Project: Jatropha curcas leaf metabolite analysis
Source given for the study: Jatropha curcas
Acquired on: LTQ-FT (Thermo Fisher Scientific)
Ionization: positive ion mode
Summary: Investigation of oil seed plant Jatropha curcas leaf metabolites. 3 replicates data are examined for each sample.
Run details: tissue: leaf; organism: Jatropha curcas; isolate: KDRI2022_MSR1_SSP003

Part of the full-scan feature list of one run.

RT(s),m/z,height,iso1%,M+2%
3024,304.634,1.5e4,59,-
3024,397.213,1.4e4,18,-
3027,405.196,9.8e3,35,-
3027,608.268,7.7e3,-,-
3027,812.408,4.7e3,-,-
3027,607.256,3.4e3,-,-
3029,203.425,2.9e3,-,-
3034,203.097,4.9e3,43,-
3048,203.097,3.7e3,-,-
3051,553.263,9.3e3,98,-
3051,570.326,6.5e3,-,-
3051,609.238,6.2e3,-,-
3051,818.917,5.9e3,56,-
3051,826.413,4.3e3,116,-
3051,829.344,3.7e3,90,-
3051,834.411,3.0e3,70,-
3051,817.408,2.7e3,74,-
3054,304.634,1.8e4,-,-
3054,203.090,5.4e3,-,-
3054,270.144,3.0e3,-,-
3056,397.213,1.8e4,-,-
3056,203.097,3.6e3,-,-
3059,203.091,5.3e3,-,-
3065,405.455,5.5e3,-,-
3067,305.142,7.8e3,-,-
3075,304.634,1.4e4,-,-
3078,397.213,1.9e4,-,-
3078,203.096,5.5e3,40,-
3083,405.196,9.3e3,-,-
3083,625.266,3.0e3,-,-
3086,810.457,3.9e3,86,-
3086,398.216,3.7e3,-,-
3086,405.715,3.5e3,-,-
3086,203.095,2.8e3,-,-
3094,405.213,8.4e3,-,-
3094,405.218,3.2e3,-,-
3099,305.136,8.4e3,-,-
3099,309.999,5.2e3,-,-
3102,405.196,1.1e4,-,-
3102,608.268,7.0e3,-,-
